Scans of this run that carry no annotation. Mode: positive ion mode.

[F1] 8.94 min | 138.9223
[94.0635,4] [91.0529,5] [89.0585,17] [87.0432,7] [84.9588,16] [79.0534,7] [77.0380,10] [73.0272,6] [72.9361,7] [71.0838,5] [70.0644,5] [67.0534,6] [64.9263,37] [62.9283,100]

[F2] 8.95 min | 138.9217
[133.0844,5] [91.0535,5] [89.0588,13] [87.0427,5] [84.9590,13] [79.0536,5] [77.0381,10] [73.0276,6] [72.9369,11] [70.0640,5] [67.0538,6] [65.0375,7] [64.9262,41] [62.9282,100]

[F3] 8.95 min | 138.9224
[133.0860,5] [91.0537,8] [89.0592,20] [87.0428,9] [84.9594,16] [77.0383,13] [72.9366,6] [71.9284,6] [71.0478,7] [70.0646,7] [67.0535,7] [65.0377,5] [64.9267,48] [62.9283,100]

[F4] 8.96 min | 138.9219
[93.0690,5] [89.0587,19] [87.0434,7] [84.9587,12] [80.0494,5] [79.0535,7] [77.0380,15] [73.0273,8] [72.9366,9] [71.9278,6] [71.0483,5] [67.0530,9] [64.9266,40] [62.9284,100]

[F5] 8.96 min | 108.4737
[91.0452,9] [89.0506,23] [87.0352,7] [84.9515,16] [79.0452,7] [77.0308,12] [73.0211,7] [72.9294,10] [71.9221,4] [70.0580,8] [67.0478,6] [65.0319,7] [64.9207,45] [62.9228,100]

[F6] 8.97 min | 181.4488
[133.0848,5] [95.0858,5] [89.0594,13] [87.0434,8] [84.9585,9] [81.0697,5] [80.0484,4] [79.0536,7] [77.0375,13] [72.9361,11] [70.0643,5] [67.0533,8] [64.9263,49] [62.9283,100]

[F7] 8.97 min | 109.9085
[91.0535,6] [89.0586,14] [87.0429,8] [84.9586,10] [81.0684,5] [80.0526,5] [79.0529,8] [77.0379,12] [73.0278,9] [72.9357,6] [70.0649,5] [67.0533,9] [64.9260,42] [62.9283,100]

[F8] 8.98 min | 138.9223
[91.0529,8] [90.9760,6] [89.0591,18] [87.0425,9] [84.9589,12] [79.0530,7] [77.0383,8] [72.9362,10] [71.9293,7] [70.0637,5] [69.0696,5] [67.0523,6] [64.9267,45] [62.9283,100]

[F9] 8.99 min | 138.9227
[94.0635,5] [89.0586,20] [87.0424,6] [84.9586,11] [81.0694,5] [79.0534,5] [77.0379,15] [73.0272,4] [72.9367,7] [70.0646,5] [67.0535,5] [65.0370,6] [64.9266,41] [62.9284,100]

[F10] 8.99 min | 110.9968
[102.0678,5] [93.0686,5] [91.0531,5] [90.9764,5] [89.0591,17] [84.9582,10] [79.0530,6] [77.0378,13] [73.0273,5] [72.9360,10] [67.0538,5] [65.0381,6] [64.9268,52] [62.9282,100]

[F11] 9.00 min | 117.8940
[91.0532,8] [90.9758,6] [89.0587,13] [84.9588,10] [79.0543,7] [77.0377,12] [73.0273,5] [72.9365,12] [71.9283,6] [71.0498,5] [67.0529,6] [65.0377,7] [64.9265,47] [62.9283,100]

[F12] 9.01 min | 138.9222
[91.0528,5] [90.9748,5] [89.0591,13] [84.9581,11] [80.0538,4] [79.0545,5] [77.0384,12] [73.0273,6] [72.9364,8] [71.9296,5] [67.0540,7] [65.0379,5] [64.9268,38] [62.9282,100]

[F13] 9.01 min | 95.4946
[91.0528,8] [89.0588,11] [84.9594,12] [81.0693,3] [80.0506,5] [79.0538,4] [77.0378,10] [72.9362,7] [71.9278,4] [70.0642,7] [67.0528,5] [65.0374,5] [64.9269,39] [62.9284,100]

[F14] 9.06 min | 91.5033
[89.0592,12] [87.0426,6] [84.9589,5] [79.0531,7] [77.0377,12] [72.9361,8] [71.9290,4] [70.0646,6] [67.9334,4] [67.0531,4] [65.0382,7] [64.9264,39] [62.9283,100]

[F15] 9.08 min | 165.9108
[107.0387,4] [106.0549,4] [91.0455,8] [90.9681,6] [89.0503,5] [87.0351,5] [84.9519,7] [79.0463,6] [77.0314,11] [72.9295,9] [69.0633,6] [67.0464,5] [64.9207,51] [62.9228,100]

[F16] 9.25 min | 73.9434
[70.0652,5] [67.0535,5] [64.9266,52] [62.9284,100]

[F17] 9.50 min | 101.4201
[91.0525,5] [90.9748,15] [89.0591,6] [79.0536,5] [77.0377,13] [73.0285,5] [72.9366,6] [67.0531,7] [65.0386,5] [64.9262,58] [62.9284,100]

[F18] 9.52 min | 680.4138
[115.0523,5] [91.0538,4] [90.9756,9] [89.0580,6] [81.0696,5] [79.0533,6] [77.0374,18] [72.9368,8] [67.0530,4] [64.9267,43] [62.9286,100]

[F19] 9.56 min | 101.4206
[91.0537,5] [90.9768,10] [79.0540,5] [77.0385,16] [72.9360,5] [71.9286,5] [67.0530,5] [65.0371,5] [64.9263,40] [62.9286,100]

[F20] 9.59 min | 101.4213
[91.0548,6] [90.9742,6] [89.0596,5] [79.0518,5] [77.0378,15] [67.9337,6] [67.0527,5] [65.0387,6] [64.9268,45] [62.9285,100]

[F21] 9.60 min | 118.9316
[91.0535,5] [90.9748,10] [89.0585,4] [79.0527,10] [77.0381,16] [72.9359,7] [65.0368,7] [64.9265,37] [62.9283,100]

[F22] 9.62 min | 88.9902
[79.0525,6] [77.0376,12] [73.0281,6] [65.0371,7] [64.9266,36] [62.9283,100]

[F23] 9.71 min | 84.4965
[79.0537,4] [77.0380,14] [72.9362,7] [67.0534,5] [64.9264,35] [62.9283,100]

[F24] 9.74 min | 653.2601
[139.9122,6] [90.9757,6] [84.9594,5] [80.0501,5] [79.0542,8] [77.0378,15] [65.0384,8] [64.9264,38] [62.9284,100]

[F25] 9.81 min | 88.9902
[81.0676,6] [79.0532,11] [77.0378,21] [73.0277,5] [67.0536,11] [65.0378,8] [64.9264,45] [62.9285,100]

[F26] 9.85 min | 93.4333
[91.0541,5] [90.9763,9] [84.9593,5] [81.0697,5] [79.0530,10] [77.0388,15] [67.0539,6] [64.9265,43] [62.9283,100]

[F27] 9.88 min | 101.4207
[91.0537,9] [90.9767,9] [77.0379,14] [72.9363,5] [67.0535,5] [65.0374,8] [64.9263,46] [62.9284,100]

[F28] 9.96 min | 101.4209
[91.0543,13] [90.9757,10] [81.0690,6] [80.0533,5] [79.0535,8] [77.0381,23] [67.0525,5] [64.9264,42] [62.9283,100]

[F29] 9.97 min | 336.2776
[190.9105,8] [122.9229,5] [91.0526,8] [90.9755,10] [89.0596,6] [79.0530,8] [77.0381,21] [67.0539,10] [64.9265,46] [62.9281,100]

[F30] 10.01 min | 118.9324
[93.0697,6] [91.0529,11] [90.9753,12] [81.0700,5] [79.0546,7] [77.0377,19] [72.9358,6] [67.0543,6] [64.9265,40] [62.9284,100]

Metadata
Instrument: 6540 Q-TOF LC/MS
Study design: Each run is a single purified toxin, so there are no biological comparison groups.
Preparation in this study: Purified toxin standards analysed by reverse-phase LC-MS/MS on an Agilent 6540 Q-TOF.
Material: azaspiracid AZA-1
Run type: standard
Dataset: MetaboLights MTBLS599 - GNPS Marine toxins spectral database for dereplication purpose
